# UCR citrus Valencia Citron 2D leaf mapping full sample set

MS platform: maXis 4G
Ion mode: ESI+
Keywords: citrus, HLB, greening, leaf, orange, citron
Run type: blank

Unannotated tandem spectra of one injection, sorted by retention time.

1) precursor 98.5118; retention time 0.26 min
#质荷比	相对强度
77.002	10
80.927	4
87.004	100
90.948	7
96.009	73

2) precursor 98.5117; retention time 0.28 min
#质荷比	相对强度
77.997	13
86.009	13
87.003	100
88.022	18
88.954	11
96.008	57

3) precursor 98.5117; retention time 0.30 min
#质荷比	相对强度
80.940	9
86.008	10
87.004	100
95.006	10
96.010	42

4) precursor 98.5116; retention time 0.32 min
#质荷比	相对强度
86.006	14
87.005	100
89.009	9
96.008	70
97.010	31

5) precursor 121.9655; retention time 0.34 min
#质荷比	相对强度
97.970	5
113.964	16
115.966	13
121.964	100

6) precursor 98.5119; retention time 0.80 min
#质荷比	相对强度
77.998	13
87.004	100
90.946	4
95.011	16
96.009	84

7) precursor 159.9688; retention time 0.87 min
#质荷比	相对强度
90.949	15
101.053	12
114.983	11
128.953	15
131.976	17
141.958	31
143.961	13
146.961	27
148.975	27
159.970	100

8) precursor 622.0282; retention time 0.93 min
#质荷比	相对强度
204.985	3
245.937	3
247.936	4
269.928	3
287.946	5
289.943	3
316.944	4
477.997	4
540.011	13
622.031	100

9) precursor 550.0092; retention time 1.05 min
#质荷比	相对强度
95.048	9
115.959	17
246.913	11
258.968	9
280.857	11
307.133	15
470.983	10
526.995	100
527.494	13
527.992	18

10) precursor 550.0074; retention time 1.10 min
#质荷比	相对强度
95.015	16
439.879	13
455.854	15
509.434	14
514.995	15
525.996	17
526.520	20
526.992	100
527.491	20
528.493	15

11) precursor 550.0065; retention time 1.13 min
#质荷比	相对强度
115.954	29
117.959	11
132.972	11
133.967	25
229.916	11
247.941	13
264.071	15
520.345	17
526.995	100
527.506	20

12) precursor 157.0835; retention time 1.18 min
#质荷比	相对强度
88.952	9
111.988	7
113.963	6
116.984	7
128.948	20
132.958	9
133.942	9
139.937	7
150.973	7
157.083	100

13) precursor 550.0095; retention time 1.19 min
#质荷比	相对强度
166.956	8
206.945	9
247.934	12
342.943	14
469.972	9
525.986	9
526.989	100
527.492	10
543.982	8
545.010	9

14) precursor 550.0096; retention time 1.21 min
#质荷比	相对强度
74.932	10
115.960	18
133.968	8
406.260	6
525.826	7
526.992	100
527.500	16
527.998	10
528.988	12
538.430	8

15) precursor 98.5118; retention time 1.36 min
#质荷比	相对强度
77.999	21
86.008	5
87.003	88
90.017	4
90.944	4
96.009	100
97.002	4

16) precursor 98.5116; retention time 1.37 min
#质荷比	相对强度
77.997	8
86.006	10
87.005	100
96.008	47

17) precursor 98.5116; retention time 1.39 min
#质荷比	相对强度
77.998	17
82.994	5
87.003	100
88.949	4
90.028	3
90.949	8
95.010	10
95.986	4
96.009	71
97.011	4

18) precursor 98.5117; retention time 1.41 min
#质荷比	相对强度
77.998	15
86.006	4
87.004	100
88.007	5
90.947	5
95.012	5
95.986	5
96.009	65
97.008	5

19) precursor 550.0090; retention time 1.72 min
#质荷比	相对强度
115.960	39
133.971	33
134.974	10
229.937	9
465.809	9
505.888	9
520.617	10
526.990	100
527.511	19
538.499	11

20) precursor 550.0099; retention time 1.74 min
#质荷比	相对强度
115.961	16
133.971	11
247.927	14
321.929	11
453.941	8
526.994	100
527.483	30
528.999	8
537.501	8
538.503	11

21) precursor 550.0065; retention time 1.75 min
#质荷比	相对强度
115.961	14
133.972	9
247.967	5
470.984	8
526.992	100
527.498	26
528.987	7
537.004	5
537.501	5
538.000	5

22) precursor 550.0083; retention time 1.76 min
#质荷比	相对强度
95.011	10
113.963	18
115.959	44
133.971	10
151.980	13
259.931	11
342.925	13
462.861	12
526.993	100
527.495	32

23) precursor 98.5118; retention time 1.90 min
#质荷比	相对强度
77.998	12
82.996	9
86.006	5
86.948	6
87.003	100
89.012	4
95.012	11
96.008	94

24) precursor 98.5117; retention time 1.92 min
#质荷比	相对强度
77.999	11
87.003	100
88.005	5
90.947	7
91.957	5
95.986	3
96.008	81
97.005	5

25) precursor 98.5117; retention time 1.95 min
#质荷比	相对强度
77.998	9
86.010	4
87.004	100
95.011	14
96.009	87
97.009	4

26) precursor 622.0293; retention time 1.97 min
#质荷比	相对强度
212.907	5
245.938	8
274.930	14
291.944	8
331.951	6
332.943	5
455.988	5
526.694	5
539.997	15
622.027	100

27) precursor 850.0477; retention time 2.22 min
#质荷比	相对强度
173.992	13
243.800	21
523.949	17
583.933	18
651.131	14
710.364	14
808.005	100
809.009	21
814.356	16
850.049	23

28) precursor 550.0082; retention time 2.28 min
#质荷比	相对强度
115.960	18
133.977	13
425.385	9
431.520	12
431.944	11
453.950	10
471.506	10
526.505	17
526.993	100
527.493	44

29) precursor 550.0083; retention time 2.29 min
#质荷比	相对强度
115.958	21
133.969	14
333.960	5
415.202	6
470.983	8
526.992	100
527.493	32
527.995	18
537.509	9
539.501	8

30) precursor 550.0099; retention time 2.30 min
#质荷比	相对强度
115.962	8
133.969	24
229.924	8
496.484	7
525.989	11
526.506	8
526.994	100
527.489	19
537.002	8
538.501	15

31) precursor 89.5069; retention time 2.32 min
#质荷比	相对强度
77.999	10
86.007	6
87.004	100

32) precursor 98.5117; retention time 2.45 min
#质荷比	相对强度
77.998	11
86.006	7
87.003	100
87.074	4
87.117	3
95.011	16
96.009	65
97.009	12

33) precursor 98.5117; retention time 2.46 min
#质荷比	相对强度
78.001	8
87.003	100
96.008	69
97.010	4

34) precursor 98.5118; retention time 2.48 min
#质荷比	相对强度
86.007	7
87.004	100
95.009	6
96.009	66
97.009	6

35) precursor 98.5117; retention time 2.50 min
#质荷比	相对强度
77.998	6
86.005	12
87.003	100
88.016	4
96.009	84
96.097	7

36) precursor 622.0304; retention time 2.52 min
#质荷比	相对强度
185.952	4
186.967	5
207.023	4
284.810	6
333.958	4
371.998	4
413.977	5
539.956	4
540.005	17
622.029	100

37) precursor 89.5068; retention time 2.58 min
#质荷比	相对强度
77.998	12
87.004	100

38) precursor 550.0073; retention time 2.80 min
#质荷比	相对强度
115.958	27
133.972	6
369.281	6
470.988	8
525.993	10
526.493	9
526.993	100
527.496	25
537.492	6
538.497	9

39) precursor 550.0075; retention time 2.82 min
#质荷比	相对强度
115.959	25
133.968	12
134.973	9
150.974	6
447.524	6
502.253	7
526.992	100
527.491	27
527.992	9
536.992	9

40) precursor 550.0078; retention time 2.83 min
#质荷比	相对强度
115.957	12
133.971	12
247.921	10
319.914	7
525.993	10
526.994	100
527.489	26
527.989	18
538.506	9
545.955	14

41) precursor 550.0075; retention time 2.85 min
#质荷比	相对强度
113.961	7
115.959	15
133.969	13
470.985	7
526.002	7
526.992	100
527.491	28
528.498	6
528.991	7
538.499	12

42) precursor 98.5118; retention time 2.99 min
#质荷比	相对强度
74.997	3
77.003	4
77.998	8
87.004	89
95.011	3
96.009	100
97.010	12

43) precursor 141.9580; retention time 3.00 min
#质荷比	相对强度
90.945	32
97.970	20
99.952	30
106.939	34
113.963	80
113.989	22
117.950	20
130.965	39
131.974	100
141.955	32

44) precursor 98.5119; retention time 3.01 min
#质荷比	相对强度
77.994	5
86.919	6
87.003	100
88.005	4
90.942	7
96.008	75

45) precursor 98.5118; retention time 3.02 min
#质荷比	相对强度
77.995	5
86.005	3
87.004	100
89.003	4
95.012	3
96.010	68
97.008	5

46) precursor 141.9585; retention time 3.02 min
#质荷比	相对强度
89.938	25
90.948	100
97.065	23
112.960	41
113.961	77
121.963	35
130.964	23
131.976	63
135.955	32
141.955	100

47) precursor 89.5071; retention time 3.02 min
#质荷比	相对强度
78.000	7
86.004	4
87.004	100

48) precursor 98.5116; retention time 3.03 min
#质荷比	相对强度
78.000	5
86.005	9
87.004	100
90.011	5
90.943	3
95.008	4
96.009	94

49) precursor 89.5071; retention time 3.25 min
#质荷比	相对强度
78.000	8
86.008	3
87.004	100

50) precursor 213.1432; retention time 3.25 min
#质荷比	相对强度
111.039	14
129.935	11
131.931	20
145.045	12
146.043	14
172.945	12
179.107	9
189.981	10
195.137	11
213.142	100

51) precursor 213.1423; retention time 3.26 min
#质荷比	相对强度
77.003	12
111.034	17
131.037	14
132.962	13
149.940	43
153.953	14
165.995	13
191.967	17
209.985	12
213.143	100

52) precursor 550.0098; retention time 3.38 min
#质荷比	相对强度
115.959	13
131.984	8
133.971	21
471.009	8
477.769	11
483.948	8
526.498	10
526.990	100
527.499	15
536.990	12

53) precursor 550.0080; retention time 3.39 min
#质荷比	相对强度
115.959	24
133.972	18
247.889	10
247.932	14
272.919	8
373.898	7
525.990	8
526.997	100
527.491	24
527.995	10

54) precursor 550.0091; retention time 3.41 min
#质荷比	相对强度
115.958	36
133.971	13
166.027	11
224.853	13
526.987	100
527.503	32
527.990	29
528.996	14
537.006	14
538.500	20

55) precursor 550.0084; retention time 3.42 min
#质荷比	相对强度
113.963	10
115.959	28
368.895	9
441.772	9
525.985	9
526.992	100
527.496	29
527.987	13
528.984	13
531.510	10

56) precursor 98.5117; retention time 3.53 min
#质荷比	相对强度
77.998	15
82.996	3
86.008	5
87.004	100
95.011	7
96.009	67
97.010	7

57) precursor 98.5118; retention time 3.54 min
#质荷比	相对强度
77.001	3
77.999	6
87.004	100
90.005	3
95.009	4
96.010	51

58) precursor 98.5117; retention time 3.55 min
#质荷比	相对强度
77.001	4
78.000	5
87.004	100
88.005	4
90.946	4
96.009	55

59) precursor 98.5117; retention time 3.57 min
#质荷比	相对强度
77.997	5
82.996	6
86.007	6
87.004	100
96.009	76

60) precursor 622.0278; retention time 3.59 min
#质荷比	相对强度
102.011	5
246.924	5
391.975	3
393.968	6
413.973	3
477.982	3
537.227	4
540.010	13
555.721	4
622.029	100

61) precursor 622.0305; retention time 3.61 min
#质荷比	相对强度
204.977	7
245.935	12
265.948	6
351.950	6
409.973	5
411.988	5
477.991	10
540.019	9
603.123	5
622.030	100

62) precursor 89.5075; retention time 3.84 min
#质荷比	相对强度
78.000	10
86.008	3
87.004	100

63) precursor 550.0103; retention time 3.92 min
#质荷比	相对强度
115.960	13
133.970	15
344.938	4
406.799	4
461.227	4
470.986	6
525.997	13
526.995	100
527.319	4
527.496	24

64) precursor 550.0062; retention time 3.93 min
#质荷比	相对强度
115.960	16
133.967	7
250.910	11
253.094	7
468.255	7
479.818	7
497.880	7
518.009	7
526.992	100
527.498	15

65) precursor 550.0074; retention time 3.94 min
#质荷比	相对强度
100.954	9
115.959	33
133.970	24
321.930	11
398.322	9
431.786	11
526.988	100
527.486	21
527.998	18
529.522	10

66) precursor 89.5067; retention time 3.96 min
#质荷比	相对强度
77.999	8
87.004	100

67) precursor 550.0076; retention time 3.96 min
#质荷比	相对强度
115.958	15
133.968	15
250.915	8
470.999	9
511.163	8
516.528	9
526.991	100
527.493	16
527.993	16
538.504	8

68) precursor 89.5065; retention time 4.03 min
#质荷比	相对强度
77.998	6
86.004	5
87.004	100

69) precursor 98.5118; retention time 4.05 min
#质荷比	相对强度
81.999	5
86.008	9
87.004	100
88.004	10
90.948	10
95.931	3
96.009	68

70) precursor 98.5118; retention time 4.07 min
#质荷比	相对强度
77.999	9
78.100	4
82.996	3
86.005	4
87.004	100
87.104	5
90.941	4
96.009	56

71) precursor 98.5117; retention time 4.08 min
#质荷比	相对强度
86.005	4
87.004	100
89.940	4
90.956	5
95.012	4
96.009	75
97.009	14

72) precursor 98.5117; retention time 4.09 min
#质荷比	相对强度
78.001	11
86.006	11
87.005	100
88.019	7
90.947	14
95.013	4
96.009	81

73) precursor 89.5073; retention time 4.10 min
#质荷比	相对强度
78.000	8
86.006	7
87.004	100

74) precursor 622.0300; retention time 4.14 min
#质荷比	相对强度
269.938	4
331.957	4
393.968	4
426.176	4
432.432	5
467.836	4
477.995	4
540.008	15
558.020	4
622.027	100

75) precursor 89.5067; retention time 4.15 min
#质荷比	相对强度
77.999	7
87.004	100

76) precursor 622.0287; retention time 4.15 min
#质荷比	相对强度
245.918	7
245.945	9
247.937	6
287.948	9
289.949	7
351.954	7
413.989	6
540.013	21
558.004	12
622.030	100

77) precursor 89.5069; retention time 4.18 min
#质荷比	相对强度
77.998	5
86.006	4
87.004	100

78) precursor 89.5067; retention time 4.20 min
#质荷比	相对强度
77.998	6
86.007	4
87.004	100

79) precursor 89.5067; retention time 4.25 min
#质荷比	相对强度
77.999	11
86.005	7
87.004	100

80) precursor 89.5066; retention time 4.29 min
#质荷比	相对强度
77.996	6
86.008	8
87.004	100

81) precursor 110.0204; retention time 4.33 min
#质荷比	相对强度
77.999	18
86.006	9
87.004	100
90.946	8
96.009	59
97.010	7
99.012	24
99.947	7
105.013	7
108.017	9

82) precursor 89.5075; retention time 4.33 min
#质荷比	相对强度
77.999	10
82.997	3
86.004	10
87.004	100

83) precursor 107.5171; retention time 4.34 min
#质荷比	相对强度
82.979	50
86.007	70
87.003	67
98.020	100
103.013	80

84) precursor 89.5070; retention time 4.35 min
#质荷比	相对强度
86.005	8
87.004	100

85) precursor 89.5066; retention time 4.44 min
#质荷比	相对强度
77.999	9
86.004	8
87.004	100

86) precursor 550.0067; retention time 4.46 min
#质荷比	相对强度
115.960	17
133.970	9
247.923	10
299.909	6
505.997	8
526.002	10
526.991	100
527.487	11
528.010	8
529.007	7

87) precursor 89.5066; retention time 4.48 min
#质荷比	相对强度
77.998	16
86.007	10
87.004	100

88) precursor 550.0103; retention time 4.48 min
#质荷比	相对强度
115.960	18
133.970	23
248.912	9
414.783	11
481.306	9
525.989	14
526.994	100
527.492	14
527.982	10
539.006	11

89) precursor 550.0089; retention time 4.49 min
#质荷比	相对强度
115.957	26
133.968	18
250.916	11
321.926	10
416.868	12
526.992	100
527.498	24
527.988	16
528.491	11
538.494	15

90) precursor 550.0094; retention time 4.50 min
#质荷比	相对强度
133.975	8
247.927	7
250.909	8
321.380	7
387.805	8
514.009	7
525.815	7
526.996	100
527.490	21
527.981	7

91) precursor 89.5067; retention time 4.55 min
#质荷比	相对强度
78.000	8
87.004	100

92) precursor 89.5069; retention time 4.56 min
#质荷比	相对强度
77.998	6
87.003	100

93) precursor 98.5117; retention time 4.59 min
#质荷比	相对强度
74.939	3
86.009	13
87.004	100
96.009	59
97.008	6

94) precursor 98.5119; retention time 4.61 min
#质荷比	相对强度
77.999	15
80.935	4
86.005	10
87.004	100
88.004	8
95.013	4
96.009	87
97.007	7

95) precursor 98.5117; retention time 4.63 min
#质荷比	相对强度
74.935	3
77.998	18
78.999	5
82.995	6
86.005	9
87.004	79
88.005	4
95.012	9
96.010	100

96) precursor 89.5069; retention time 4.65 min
#质荷比	相对强度
78.001	4
86.007	3
87.004	100

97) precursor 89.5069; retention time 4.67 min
#质荷比	相对强度
77.998	6
86.006	7
87.004	100
87.025	3

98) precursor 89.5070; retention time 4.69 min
#质荷比	相对强度
77.998	11
86.007	8
87.004	100
87.027	3

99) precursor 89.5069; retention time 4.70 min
#质荷比	相对强度
77.999	7
86.004	4
87.004	100

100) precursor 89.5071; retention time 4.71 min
#质荷比	相对强度
77.999	11
86.005	8
87.004	100

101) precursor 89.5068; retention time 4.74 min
#质荷比	相对强度
77.998	11
87.004	100

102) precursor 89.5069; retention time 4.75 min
#质荷比	相对强度
78.000	8
86.005	3
87.004	100

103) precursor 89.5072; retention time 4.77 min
#质荷比	相对强度
77.999	9
86.006	9
87.004	100

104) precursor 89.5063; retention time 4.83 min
#质荷比	相对强度
77.997	6
82.997	4
86.005	5
87.004	100

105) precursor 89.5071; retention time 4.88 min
#质荷比	相对强度
77.999	8
86.006	6
87.004	100

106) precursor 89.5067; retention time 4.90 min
#质荷比	相对强度
77.999	10
86.007	5
87.004	100

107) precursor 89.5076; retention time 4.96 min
#质荷比	相对强度
77.998	14
86.007	4
87.004	100
88.007	4

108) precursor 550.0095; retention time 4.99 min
#质荷比	相对强度
95.010	12
115.958	32
133.971	23
212.915	13
279.100	12
526.993	100
527.507	11
527.999	15
529.004	12
539.514	10

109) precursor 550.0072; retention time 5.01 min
#质荷比	相对强度
100.941	12
115.957	19
133.971	12
151.983	16
245.935	15
247.927	11
454.930	12
526.991	100
527.492	17
527.973	11

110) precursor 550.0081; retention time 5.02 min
#质荷比	相对强度
115.960	27
133.970	34
185.027	11
298.359	10
407.867	10
525.997	22
526.992	100
527.497	24
527.531	14
527.577	11

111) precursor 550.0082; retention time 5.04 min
#质荷比	相对强度
115.958	28
133.971	12
321.933	18
470.980	18
526.499	11
526.993	100
527.496	37
528.999	13
530.999	12
538.499	12

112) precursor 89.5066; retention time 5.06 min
#质荷比	相对强度
77.999	8
86.005	12
87.004	100

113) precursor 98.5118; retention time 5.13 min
#质荷比	相对强度
78.000	14
87.004	100
90.945	4
96.009	85
97.008	13

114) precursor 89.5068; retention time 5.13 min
#质荷比	相对强度
77.999	6
82.998	4
86.008	4
87.004	100

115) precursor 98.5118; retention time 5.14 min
#质荷比	相对强度
87.004	100
90.948	7
93.072	3
95.012	3
96.010	63

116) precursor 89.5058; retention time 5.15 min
#质荷比	相对强度
77.998	6
86.005	3
87.004	100

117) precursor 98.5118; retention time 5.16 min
#质荷比	相对强度
77.998	4
86.005	6
87.004	100
87.101	5
88.004	7
89.066	4
95.012	13
95.980	4
96.008	50
97.009	3

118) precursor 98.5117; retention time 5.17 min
#质荷比	相对强度
77.999	16
84.043	3
86.006	4
87.003	100
88.003	3
90.949	3
92.103	3
96.010	96
97.011	7
